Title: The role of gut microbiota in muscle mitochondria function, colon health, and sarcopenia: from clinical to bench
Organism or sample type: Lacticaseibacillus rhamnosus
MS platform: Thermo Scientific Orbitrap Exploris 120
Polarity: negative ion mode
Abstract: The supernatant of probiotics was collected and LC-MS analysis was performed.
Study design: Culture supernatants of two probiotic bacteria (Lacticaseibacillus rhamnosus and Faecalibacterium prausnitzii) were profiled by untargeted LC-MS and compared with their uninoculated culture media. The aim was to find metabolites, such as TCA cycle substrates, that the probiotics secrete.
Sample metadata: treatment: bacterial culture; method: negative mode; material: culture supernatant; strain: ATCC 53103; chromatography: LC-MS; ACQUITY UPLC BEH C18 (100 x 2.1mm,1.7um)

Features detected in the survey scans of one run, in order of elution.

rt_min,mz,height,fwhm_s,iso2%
5.11,94.0,8.4e4,24,-
5.11,271.1,7.5e4,20,-
5.11,199.1,5.6e4,29,-
5.12,311.0,5.8e4,20,-
5.13,307.1,2.8e5,3,-
5.13,390.1,1.1e5,28,-
5.13,157.0,5.4e4,29,-
5.14,296.0,2.6e5,11,-
5.14,385.0,1.5e5,12,-
5.14,434.9,6.2e4,11,-
5.14,427.1,4.6e4,25,-
5.14,367.0,4.6e4,5,-
5.14,139.0,3.0e4,9,-
5.15,314.9,1.6e5,21,-
5.15,456.8,6.3e4,10,-
5.15,356.9,4.1e4,9,-
5.16,307.1,2.4e5,3,-
5.16,247.0,1.3e5,19,-
5.17,254.9,3.1e5,14,-
5.17,198.9,1.6e5,26,-
5.17,415.0,6.6e4,7,-
5.17,297.2,6.5e4,33,-
5.17,334.1,4.2e4,5,-
5.18,133.0,4.8e5,14,-
5.18,291.1,2.3e5,10,-
5.18,215.1,1.4e5,11,-
5.18,256.2,8.8e4,20,-
5.18,238.9,5.9e4,18,-
5.18,396.9,4.6e4,18,-
5.18,238.0,3.9e4,10,-
5.20,337.0,2.4e5,18,-
5.20,424.1,3.7e4,16,-
5.20,280.9,3.4e4,11,-
5.20,333.0,3.2e4,9,-
5.20,239.1,3.0e4,20,-
5.21,216.9,2.1e5,27,-
5.21,221.1,8.9e4,19,-
5.21,298.9,7.1e4,18,-
5.21,206.1,5.3e4,18,-
5.21,181.1,2.6e4,5,-
5.22,174.9,1.5e6,17,-
5.22,234.9,8.1e5,15,-
5.22,252.9,4.4e5,14,-
5.22,312.9,2.3e5,11,-
5.22,211.1,3.8e4,5,-
5.22,352.9,2.9e4,5,-
5.22,320.9,2.9e4,7,-
5.23,330.9,9.9e4,14,-
5.23,281.2,8.7e4,11,-
5.23,336.0,7.4e4,10,-
5.23,195.9,2.9e4,15,-
5.23,216.1,2.7e4,9,-
5.24,373.0,1.1e6,15,5
5.24,294.0,9.0e5,19,-
5.24,335.2,1.1e5,12,-
5.24,502.9,8.7e4,16,-
5.24,323.0,3.4e4,13,-
5.24,302.9,2.6e4,10,-
5.24,417.0,2.2e4,8,-
5.25,190.0,7.0e5,22,-
5.25,372.0,2.7e5,16,-
5.25,451.0,9.9e4,12,-
5.25,272.9,6.8e4,18,-
5.25,100.0,6.4e4,31,-
5.25,278.1,5.5e4,15,-
5.25,415.0,5.2e4,7,-
5.25,277.0,4.0e4,14,-
5.25,278.9,3.4e4,20,-
5.25,200.0,3.3e4,19,-
5.25,642.1,2.0e4,7,-
5.26,293.2,1.4e5,24,-
5.26,260.9,8.7e4,21,-
5.26,256.2,7.9e4,7,-
5.26,156.1,7.0e4,40,-
5.26,344.2,4.9e4,7,-
5.26,211.1,3.8e4,4,-
5.26,182.0,3.3e4,17,-
5.26,229.0,2.4e4,9,-
5.26,504.9,2.0e4,10,-
5.27,185.1,4.6e4,5,-
5.27,433.1,3.2e4,8,-
5.27,520.8,2.5e4,8,-
5.27,478.9,1.9e4,4,-
5.29,132.0,4.1e5,23,-
5.29,246.0,6.2e4,22,-
5.29,319.1,5.7e4,11,-
5.29,338.1,3.1e4,5,-
5.29,503.9,3.0e4,7,-
5.29,210.1,2.0e4,10,-
5.30,237.0,1.9e5,19,-
5.30,213.0,3.3e4,9,-
5.30,273.2,2.4e4,4,-
5.30,271.2,1.8e4,16,-
5.31,278.1,7.1e4,17,-
5.31,361.0,4.3e4,19,-
5.31,413.0,4.2e4,6,-
5.31,290.1,3.2e4,5,-
5.31,184.1,2.2e4,13,-
5.31,411.0,1.4e4,10,-
5.32,146.0,4.0e5,25,-
5.32,326.1,1.3e5,20,-
5.32,222.1,4.3e4,18,-
5.32,396.1,2.2e4,15,-
5.32,200.1,1.8e4,16,-
5.33,291.1,9.7e4,5,-
5.33,236.1,7.0e4,24,-
5.33,195.1,5.9e4,23,-
5.33,480.8,3.0e4,19,-
5.33,218.1,2.3e4,13,-
5.33,244.1,2.3e4,19,-
5.33,248.1,1.9e4,14,-
5.33,402.9,1.5e4,17,-
5.33,148.0,1.3e4,18,-
5.34,176.1,3.0e5,17,-
5.34,292.1,1.9e5,12,-
5.34,338.9,6.9e4,18,-
5.34,269.2,5.9e4,33,-
5.34,310.2,4.5e4,18,-
5.34,189.1,4.4e4,25,-
5.34,227.2,3.2e4,8,-
5.34,328.2,2.5e4,14,-
5.34,389.2,2.4e4,14,-
5.35,315.0,1.6e5,12,16
5.35,204.1,3.1e4,12,-
5.35,253.2,3.1e4,5,-
5.35,127.0,2.9e4,7,-
5.37,283.0,9.2e4,22,-
5.37,405.1,2.8e4,6,-
5.37,419.1,2.4e4,10,-
5.37,642.1,2.0e4,11,-
5.37,342.9,1.8e4,10,-
5.38,281.2,6.5e4,14,-
5.38,348.9,4.5e4,21,-
5.38,442.9,4.4e4,16,-
5.38,438.8,2.5e4,15,-
5.38,325.1,1.7e4,8,-
5.38,397.0,1.7e4,8,-
5.39,315.0,1.2e5,10,-
5.39,327.2,1.1e5,24,-
5.39,256.2,8.0e4,8,-
5.39,360.9,4.1e4,12,-
5.39,365.0,3.8e4,13,-
5.39,290.1,3.2e4,6,-
5.39,241.2,2.8e4,33,-
5.39,253.2,2.5e4,11,-
5.39,467.1,2.0e4,8,-
5.39,417.1,2.0e4,13,-
5.39,483.1,1.9e4,8,-
5.39,264.1,1.1e4,6,-
5.40,154.1,1.7e5,24,-
5.40,271.0,1.5e5,20,-
5.40,301.0,9.7e4,26,-
5.40,157.1,3.1e4,34,-
5.41,155.0,3.7e5,44,-
5.41,538.9,1.9e4,34,-
5.41,411.9,1.7e4,12,-
5.41,447.0,1.7e4,10,-
5.41,483.1,1.6e4,11,-
5.41,342.1,1.6e4,11,-
5.41,379.0,1.3e4,6,-
5.42,211.1,5.7e4,18,-
5.42,417.2,2.5e4,10,-
5.42,267.1,1.7e4,10,-
5.42,516.9,1.4e4,10,-
5.42,208.1,1.2e4,22,-
5.42,382.1,1.2e4,10,-
5.42,542.8,1.1e4,10,-
5.42,230.1,9.3e3,19,-
5.42,228.1,9.2e3,4,-
5.44,293.2,1.9e5,25,-
5.44,237.0,1.4e5,7,-
5.44,270.0,5.0e4,18,-
5.44,300.0,2.8e4,16,-
5.44,466.1,1.5e4,11,-
5.45,336.9,3.5e5,24,-
5.45,197.0,1.5e5,20,-
5.45,282.0,2.3e4,11,-
5.45,235.1,1.1e4,9,-
5.45,240.1,1.0e4,3,-
5.46,232.9,1.3e5,21,-
5.46,227.1,6.8e4,20,-
5.46,305.0,4.5e4,10,-
5.46,257.0,3.1e4,16,-
5.46,288.0,2.6e4,15,-
5.46,196.1,2.0e4,6,-
5.46,163.0,1.7e4,7,-
5.46,524.9,1.6e4,14,-
5.46,235.2,1.2e4,13,-
5.46,304.1,1.2e4,9,-
5.46,376.1,1.1e4,4,-
5.46,458.8,8.6e3,4,-
5.47,335.9,9.0e4,17,-
5.47,289.0,9.0e4,19,-
5.47,223.0,2.5e4,20,-
5.47,210.1,2.1e4,4,-
5.47,325.2,2.1e4,11,-
5.47,375.0,1.9e4,4,-
5.47,400.9,1.6e4,7,-
5.48,283.3,1.9e5,14,-
5.48,374.1,3.2e4,7,-
5.48,387.0,2.5e4,19,-
5.48,259.9,2.4e4,14,-
5.48,317.1,1.6e4,7,-
5.48,257.1,1.5e4,12,-
5.48,408.1,1.3e4,11,-
5.48,216.1,1.2e4,8,-
5.48,483.9,1.1e4,14,-
5.48,408.9,8.4e3,6,-
5.49,224.2,5.0e4,9,-
5.49,240.9,3.1e4,12,-
5.49,239.9,1.9e4,13,-
5.49,282.1,1.7e4,10,-
5.49,324.2,1.1e4,7,-
5.51,208.9,6.3e4,17,-
5.51,280.1,5.3e4,3,-
5.51,345.0,3.0e4,11,-
5.51,411.0,1.3e4,4,-
5.52,418.9,1.2e5,27,16
5.52,378.9,1.9e4,16,-
5.52,604.9,1.8e4,9,-
5.52,467.1,1.5e4,7,-
5.52,258.1,1.3e4,10,-
5.53,440.9,6.4e4,26,-
5.53,522.9,4.5e4,23,-
5.53,417.9,3.0e4,27,-
5.53,329.0,2.8e4,20,-
5.53,212.1,2.7e4,28,-
5.53,302.0,2.2e4,12,-
5.53,290.1,2.1e4,4,-
5.53,396.1,1.5e4,3,-
5.53,403.9,8.8e3,17,-
5.53,385.0,7.0e3,4,-
5.54,500.9,3.2e4,14,-
5.55,439.9,1.6e4,17,-
5.55,279.2,1.3e4,15,-
5.55,478.9,8.1e3,15,-
5.57,82.0,2.8e4,30,-
5.57,389.3,2.0e4,6,-
5.57,298.2,9.3e3,6,-
5.58,83.0,7.2e4,6,-
5.59,127.0,2.4e4,10,-
5.59,210.1,2.1e4,11,-
5.59,623.8,8.5e3,15,-
5.61,106.0,1.1e5,6,-
5.62,193.1,2.3e4,14,-
5.62,457.9,9.4e3,16,-
5.63,283.3,1.9e5,9,-
5.63,227.2,3.2e4,25,-
5.63,127.0,2.6e4,4,-
5.63,325.2,1.9e4,5,-
5.63,240.1,1.3e4,12,-
5.63,745.9,5.7e3,7,-
5.63,536.9,5.4e3,5,-
5.63,647.9,5.3e3,9,-
5.64,280.1,2.1e4,5,-
5.64,389.3,1.8e4,4,-
5.64,201.0,1.6e4,12,-
5.64,642.1,1.4e4,13,-
5.64,298.2,1.1e4,12,-
5.64,537.9,5.9e3,9,-
5.64,504.9,5.9e3,13,-
5.66,422.9,1.9e4,29,-
5.66,540.8,1.3e4,19,-
5.66,605.8,4.8e3,9,-
5.67,281.2,5.5e4,10,-
5.67,203.1,1.2e4,7,-
5.67,683.1,1.1e4,8,-
5.67,542.9,6.2e3,9,-
5.67,617.9,5.4e3,6,-
5.67,267.2,4.5e3,9,-
5.68,270.2,9.0e3,9,-
5.68,455.9,7.4e3,18,-
5.68,532.9,4.3e3,5,-
5.70,642.1,1.3e4,5,-
5.70,494.9,4.8e3,6,-
5.70,587.9,4.7e3,14,-
5.71,644.8,7.8e3,23,-
5.71,254.2,5.7e3,5,-
5.71,395.0,4.6e3,7,-
5.71,536.4,4.2e3,7,-
5.72,127.0,2.2e4,5,-
5.72,441.9,1.7e4,11,-
5.72,325.2,1.5e4,5,-
5.72,378.9,7.4e3,12,-
5.73,240.1,1.5e4,16,-
5.73,458.9,7.4e3,9,-
5.73,491.1,5.4e3,6,-
5.75,622.8,1.6e4,15,-
5.75,369.0,9.6e3,10,-
5.75,444.9,8.8e3,18,-
5.75,384.9,6.7e3,10,-
5.75,621.8,5.0e3,6,-
5.76,313.0,7.1e3,8,-
5.76,562.9,6.2e3,17,-
5.76,408.1,6.1e3,6,-
5.76,643.0,6.1e3,5,-
5.76,423.9,4.9e3,5,-
5.77,225.1,1.6e4,6,-
5.77,626.9,6.7e3,11,-
5.77,461.9,6.4e3,12,-
5.77,239.2,4.1e3,7,-
5.79,281.2,4.4e4,3,-
5.79,327.2,3.6e4,6,-
5.79,341.2,9.0e3,8,-
5.79,543.9,7.4e3,12,-
5.79,545.9,6.9e3,11,-
5.80,299.3,8.2e3,9,-
5.80,313.0,6.8e3,8,-
5.80,385.9,4.6e3,7,-
5.83,584.8,7.0e3,16,-
5.83,565.9,5.4e3,12,-
5.84,283.3,2.0e5,6,-
5.84,127.0,2.6e4,11,-
5.84,298.2,9.5e3,8,-
5.85,403.9,5.5e3,6,-
5.87,464.9,7.1e3,7,-
5.87,623.8,3.9e3,6,-
5.88,283.3,2.1e5,3,-
5.88,270.2,9.5e3,8,-
5.88,372.1,6.8e3,11,-
5.89,377.0,5.2e3,7,-
5.90,642.1,1.7e4,13,-
5.90,332.0,7.5e3,5,-
5.90,363.9,6.9e3,12,-
5.90,230.0,6.8e3,7,-
5.90,624.8,6.7e3,6,-
5.93,269.2,4.0e4,9,-
5.93,207.0,3.7e4,5,-
5.93,220.1,2.2e4,7,-
5.93,295.2,8.6e3,16,-
5.93,503.9,6.1e3,13,-
5.94,256.2,6.9e4,28,-
5.94,339.2,9.0e3,5,-
